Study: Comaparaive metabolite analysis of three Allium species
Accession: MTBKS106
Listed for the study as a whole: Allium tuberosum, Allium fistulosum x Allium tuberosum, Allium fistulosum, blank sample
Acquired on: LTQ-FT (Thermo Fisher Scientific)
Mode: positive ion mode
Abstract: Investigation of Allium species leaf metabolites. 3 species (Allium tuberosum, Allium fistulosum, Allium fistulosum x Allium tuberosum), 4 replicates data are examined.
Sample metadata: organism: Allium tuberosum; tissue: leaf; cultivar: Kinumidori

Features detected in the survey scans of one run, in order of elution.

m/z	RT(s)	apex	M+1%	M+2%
281.159	1105	2.8e4	-	-
298.186	1105	2.0e4	-	-
241.075	1107	3.5e4	-	-
403.160	1108	5.4e4	-	-
420.187	1108	5.2e4	-	-
142.097	1108	4.0e4	-	-
266.086	1108	2.3e4	-	-
872.292	1108	1.8e4	-	-
417.103	1110	3.4e4	-	-
470.115	1110	2.5e4	-	-
362.094	1112	4.3e4	-	-
398.987	1112	3.7e4	-	-
558.107	1112	3.6e4	-	-
1111.315	1113	4.7e4	-	-
785.072	1113	1.9e4	-	-
459.206	1115	9.9e4	45	-
305.160	1115	3.7e4	-	-
523.065	1115	3.2e4	-	-
463.131	1115	1.8e4	-	-
482.038	1117	5.6e4	-	-
333.154	1117	3.0e4	-	-
1003.961	1117	2.6e4	-	-
760.932	1119	1.1e5	-	-
333.104	1119	3.0e4	-	-
349.186	1119	2.7e4	-	-
359.748	1119	2.0e4	-	-
198.185	1119	2.0e4	-	-
761.734	1121	1.3e5	-	-
761.934	1121	9.2e4	-	-
838.550	1121	5.1e4	-	-
951.416	1121	4.7e4	-	-
634.779	1121	3.2e4	-	-
528.044	1121	2.1e4	-	-
215.848	1121	2.0e4	-	-
387.092	1122	9.4e4	-	-
202.134	1122	2.7e4	-	-
995.368	1122	2.5e4	-	-
352.197	1124	3.9e4	-	-
335.170	1124	2.8e4	-	-
606.053	1124	2.8e4	-	-
190.071	1124	2.3e4	-	-
827.098	1124	2.3e4	-	-
404.119	1124	2.1e4	-	-
428.155	1126	8.3e4	-	-
236.184	1126	3.4e4	-	-
806.310	1126	3.2e4	-	-
282.101	1126	2.0e4	-	-
442.171	1128	9.8e4	-	-
838.385	1128	7.1e4	34	-
376.042	1128	3.1e4	-	-
807.244	1129	1.2e5	-	-
224.012	1129	6.9e4	-	-
380.076	1131	1.3e5	36	-
724.155	1132	9.6e4	-	-
380.114	1132	4.1e4	-	-
380.127	1132	2.1e4	-	-
423.180	1134	6.5e4	-	-
380.072	1134	6.1e4	-	-
736.192	1134	5.9e4	-	-
380.069	1134	5.2e4	-	-
198.185	1134	2.6e4	-	-
380.111	1134	2.0e4	-	-
810.452	1134	1.8e4	-	-
736.170	1136	1.1e5	30	-
380.034	1137	1.3e5	-	-
796.192	1137	9.2e4	-	-
906.281	1137	5.5e4	-	-
820.321	1139	8.7e4	-	-
142.097	1139	5.0e4	-	-
1078.434	1140	4.8e4	-	-
811.404	1140	2.7e4	-	-
810.373	1142	2.4e4	-	-
469.353	1142	2.0e4	-	-
699.344	1143	8.0e4	-	-
386.015	1143	5.2e4	-	-
357.062	1143	5.2e4	-	-
611.287	1143	3.5e4	-	-
810.435	1143	3.4e4	-	-
754.253	1143	3.0e4	-	-
408.260	1145	5.4e4	-	-
142.098	1145	4.8e4	-	-
702.298	1145	4.0e4	-	-
392.192	1146	2.5e4	-	-
610.295	1146	2.3e4	-	-
367.233	1148	1.1e5	-	-
810.937	1148	2.0e4	-	-
391.285	1150	2.5e4	-	-
796.264	1151	1.4e5	29	-
583.225	1151	5.3e4	-	-
424.121	1151	4.9e4	-	-
1019.003	1151	4.0e4	-	-
1025.452	1151	3.8e4	-	-
376.043	1151	3.4e4	-	-
381.036	1151	2.7e4	-	-
277.078	1153	1.0e5	29	-
517.101	1153	8.2e4	-	-
636.136	1153	5.4e4	-	-
1118.726	1153	4.8e4	-	-
610.275	1153	3.5e4	-	-
309.118	1153	3.5e4	-	-
266.233	1153	3.3e4	-	-
302.124	1153	3.0e4	-	-
469.354	1153	2.9e4	-	-
378.029	1153	2.1e4	-	-
377.042	1155	5.1e4	25	-
142.098	1155	4.7e4	-	-
408.260	1157	1.0e5	-	-
611.288	1157	3.6e4	-	-
373.226	1157	3.4e4	-	-
620.329	1159	3.0e4	-	-
376.031	1159	1.8e4	-	-
375.238	1160	1.4e5	-	-
365.181	1160	1.1e5	-	-
554.318	1160	9.0e4	42	-
241.074	1160	5.3e4	-	-
476.159	1160	5.2e4	-	-
537.283	1160	4.4e4	-	-
382.207	1160	3.3e4	-	-
249.206	1162	4.7e4	-	-
523.065	1162	3.8e4	-	-
386.015	1162	3.7e4	-	-
1103.707	1162	2.3e4	-	-
495.244	1164	3.6e4	-	-
391.285	1166	2.3e4	-	-
857.109	1166	1.9e4	-	-
1025.381	1166	1.9e4	-	-
417.103	1168	1.2e5	17	-
399.093	1168	3.3e4	-	-
387.097	1168	3.2e4	-	-
434.130	1168	2.7e4	-	-
820.217	1168	2.6e4	-	-
1004.017	1168	1.9e4	-	-
189.128	1169	5.8e4	-	-
487.127	1169	5.1e4	-	-
404.228	1169	4.7e4	-	-
381.176	1169	4.4e4	-	-
528.044	1169	3.0e4	-	-
190.071	1169	2.3e4	-	-
225.149	1171	8.9e4	-	-
482.038	1171	8.8e4	-	-
369.082	1171	6.9e4	-	-
790.314	1171	6.1e4	-	-
453.270	1171	6.1e4	-	-
827.207	1171	5.7e4	35	-
406.244	1171	4.6e4	-	-
369.191	1171	3.0e4	-	-
262.091	1171	2.9e4	-	-
1213.296	1171	1.9e4	-	-
404.119	1173	1.0e5	-	-
790.205	1173	5.2e4	40	-
577.099	1173	2.9e4	-	-
1004.463	1173	2.7e4	-	-
1003.516	1173	1.9e4	-	-
995.369	1175	6.6e4	-	-
282.549	1175	3.9e4	-	-
195.088	1175	2.8e4	-	-
378.040	1175	2.7e4	26	-
709.160	1176	5.8e4	-	-
455.249	1176	5.0e4	-	-
827.098	1178	6.6e4	51	-
241.074	1178	5.9e4	-	-
1003.962	1178	5.6e4	-	-
721.129	1178	5.3e4	-	-
606.053	1178	4.3e4	-	-
456.151	1178	2.9e4	-	-
198.185	1178	2.6e4	-	-
375.238	1180	5.4e4	-	-
711.284	1180	3.6e4	-	-
996.372	1180	3.5e4	-	-
389.226	1180	3.1e4	-	-
581.173	1180	2.2e4	-	-
723.499	1181	6.8e4	-	-
376.032	1181	2.4e4	-	-
723.298	1183	9.9e4	-	-
723.098	1183	8.5e4	-	-
723.699	1183	5.1e4	-	-
380.076	1183	3.6e4	-	-
666.301	1183	3.5e4	-	-
540.948	1183	2.0e4	-	-
762.281	1184	1.1e5	-	-
757.221	1184	4.5e4	-	-
723.899	1184	4.2e4	-	-
904.374	1184	3.0e4	-	-
389.208	1184	2.1e4	-	-
638.268	1186	8.2e4	-	-
766.167	1186	7.4e4	-	-
796.192	1186	6.2e4	-	-
475.218	1186	6.0e4	-	-
772.228	1186	2.8e4	-	-
224.012	1188	6.3e4	-	-
1003.461	1188	5.1e4	-	-
965.258	1189	9.6e4	41	-
427.042	1189	2.5e4	-	-
710.303	1191	8.0e4	39	-
919.253	1193	3.2e4	-	-
810.883	1193	2.3e4	-	-
558.255	1194	3.6e4	-	-
266.233	1194	3.1e4	-	-
241.074	1196	6.6e4	-	-
465.241	1197	2.6e4	-	-
482.260	1199	1.2e5	-	-
309.191	1199	1.1e5	-	-
417.249	1199	6.0e4	-	-
142.098	1199	4.9e4	-	-
397.207	1199	4.5e4	-	-
935.248	1199	4.4e4	-	-
367.197	1199	3.8e4	-	-
321.620	1199	3.7e4	-	-
509.202	1201	4.8e4	-	-
949.241	1201	3.9e4	-	-
949.290	1201	2.8e4	-	-
337.041	1203	2.8e4	-	-
1103.706	1203	2.4e4	-	-
294.264	1203	2.0e4	-	-
381.176	1207	7.9e4	-	-
326.217	1207	4.1e4	-	-
463.131	1207	1.8e4	-	-
505.265	1209	1.4e5	27	-
142.097	1209	4.2e4	-	-
482.185	1209	3.6e4	-	-
537.150	1209	2.6e4	-	-
417.176	1211	4.0e4	-	-
537.201	1211	2.2e4	-	-
771.273	1211	2.2e4	-	-
552.193	1213	5.9e4	-	-
630.112	1213	4.4e4	-	-
269.102	1213	3.3e4	-	-
281.160	1213	2.8e4	-	-
558.255	1215	8.8e4	31	-
386.015	1215	6.1e4	-	-
361.165	1215	3.7e4	-	-
318.591	1217	3.8e4	-	-
640.319	1218	1.2e5	36	-
677.211	1218	9.2e4	28	-
224.012	1218	6.9e4	-	-
1463.074	1218	2.9e4	-	-
1463.277	1218	2.8e4	-	-
241.075	1220	6.1e4	-	-
427.042	1222	3.7e4	-	-
384.223	1222	2.9e4	-	-
540.613	1222	2.8e4	-	-
610.296	1222	2.2e4	-	-
224.012	1224	8.0e4	-	-
553.286	1224	3.2e4	-	-
453.233	1226	3.6e4	-	-
208.082	1226	3.4e4	-	-
282.101	1226	2.8e4	-	-
391.285	1226	2.1e4	-	-
433.243	1226	1.9e4	-	-
676.097	1226	1.9e4	-	-
563.141	1226	1.9e4	-	-
404.228	1227	4.7e4	-	-
470.118	1227	3.1e4	-	-
443.298	1227	2.6e4	-	-
405.176	1229	6.6e4	-	-
610.275	1229	4.2e4	-	-
378.040	1229	2.7e4	-	-
458.275	1229	2.4e4	-	-
376.031	1229	2.1e4	-	-
408.259	1231	1.3e5	-	-
264.106	1231	4.3e4	-	-
323.073	1231	2.7e4	-	-
781.459	1233	1.1e5	-	-
389.217	1233	6.5e4	-	-
610.194	1233	5.0e4	-	-
491.158	1233	5.0e4	-	-
999.509	1233	4.2e4	-	-
208.082	1233	3.4e4	-	-
1005.530	1233	2.7e4	135	-
418.080	1234	8.5e4	-	-
625.307	1234	7.6e4	-	-
224.012	1234	5.8e4	-	-
767.279	1234	3.1e4	-	-
340.160	1236	3.4e4	-	-
190.071	1236	3.4e4	-	-
1495.697	1236	2.2e4	-	-
461.238	1238	1.2e5	-	-
241.074	1238	8.9e4	-	-
142.098	1238	5.7e4	-	-
482.260	1238	3.2e4	-	-
623.280	1238	2.4e4	-	-
449.239	1238	2.1e4	-	-
417.176	1240	1.0e5	-	-
636.136	1240	5.0e4	-	-
517.101	1242	7.9e4	-	-
490.175	1242	6.6e4	-	-
640.319	1242	6.0e4	-	-
277.078	1242	5.2e4	-	-
363.181	1242	4.3e4	-	-
443.228	1242	3.1e4	-	-
677.211	1244	3.6e4	-	-
479.249	1246	8.1e4	-	-
949.264	1246	7.3e4	-	-
469.354	1246	4.7e4	-	-
337.041	1246	4.6e4	-	-
223.064	1246	2.0e4	-	-
249.206	1248	5.1e4	-	-
284.619	1248	4.7e4	-	-
373.222	1249	1.3e5	18	-
431.192	1249	8.1e4	-	-
448.218	1249	8.1e4	-	-
965.258	1249	5.1e4	-	-
610.194	1249	4.6e4	-	-
378.040	1249	2.8e4	-	-
427.042	1251	3.8e4	-	-
611.162	1253	8.9e4	-	-
241.074	1253	8.5e4	-	-
195.088	1253	2.9e4	-	-
391.285	1253	2.5e4	-	-
531.153	1255	4.2e4	-	-
371.207	1255	3.3e4	-	-
224.012	1257	9.5e4	-	-
473.202	1257	9.3e4	-	-
609.175	1257	8.6e4	27	-
490.229	1257	8.5e4	-	-
527.122	1257	4.4e4	-	-
333.104	1257	4.1e4	-	-
369.068	1257	3.0e4	-	-
494.260	1257	3.0e4	-	-
359.170	1260	1.0e5	-	-
433.207	1260	3.4e4	-	-
315.093	1260	3.2e4	-	-
241.075	1262	8.5e4	-	-
611.288	1262	3.7e4	-	-
871.892	1264	2.9e4	-	-
505.265	1266	9.4e4	25	-
386.015	1266	6.3e4	-	-
979.274	1266	4.7e4	-	-
236.184	1266	3.7e4	-	-
533.169	1267	5.7e4	-	-
461.239	1267	3.7e4	-	-
574.196	1267	2.8e4	-	-
919.253	1269	6.6e4	-	-
583.178	1269	4.9e4	-	-
282.101	1269	3.9e4	-	-
469.354	1269	3.4e4	-	-
190.071	1269	3.1e4	-	-
632.238	1269	2.5e4	-	-
719.293	1269	2.2e4	-	-
872.293	1271	7.9e4	-	-
610.296	1271	2.2e4	-	-
454.208	1273	5.7e4	-	-
810.434	1273	3.8e4	87	-
810.378	1273	3.0e4	81	-
608.386	1273	2.1e4	-	-
243.071	1273	2.0e4	-	-
810.452	1273	1.8e4	-	-
872.693	1275	5.9e4	-	-
810.902	1275	5.8e4	-	-
644.255	1275	5.3e4	-	-
456.187	1275	4.0e4	-	-
681.149	1277	1.0e5	24	-
224.012	1277	9.9e4	-	-
241.074	1277	9.7e4	-	-
306.999	1277	3.8e4	-	-
531.153	1277	3.5e4	-	-
470.109	1279	1.1e5	-	-
872.494	1279	6.4e4	-	-
142.098	1279	5.7e4	-	-
459.222	1279	3.9e4	-	-
872.895	1279	2.3e4	-	-
431.119	1281	3.0e4	-	-
949.290	1281	2.8e4	-	-
982.810	1282	8.7e4	160	-
529.207	1282	5.2e4	-	-
1473.755	1284	6.0e4	180	-
1475.257	1284	4.9e4	-	-
378.040	1284	2.6e4	-	-
1495.697	1284	2.3e4	-	-
412.218	1284	2.1e4	-	-
459.223	1286	1.3e5	24	-
475.218	1286	1.1e5	29	-
572.180	1286	5.0e4	-	-
453.234	1286	4.5e4	-	-
494.260	1286	4.5e4	-	-
321.145	1286	3.9e4	-	-
266.233	1286	3.5e4	-	-
331.154	1288	9.5e4	-	-
433.207	1288	6.9e4	-	-
379.039	1288	6.5e4	-	-
477.234	1288	2.9e4	-	-
492.245	1288	2.4e4	-	-
378.028	1288	1.9e4	-	-
540.245	1290	5.5e4	-	-
142.097	1290	4.5e4	-	-
190.071	1290	3.6e4	-	-
269.044	1290	2.9e4	-	-
323.207	1290	2.9e4	-	-
1081.849	1290	2.3e4	-	-
333.191	1292	5.1e4	-	-
620.069	1292	4.3e4	-	-
241.074	1294	1.2e5	-	-
872.093	1294	6.6e4	-	-
537.081	1294	4.6e4	-	-
603.207	1296	6.5e4	-	-
401.145	1296	4.6e4	-	-
241.075	1298	9.4e4	-	-
440.213	1298	4.6e4	-	-
208.082	1298	3.9e4	-	-
872.894	1298	2.9e4	-	-
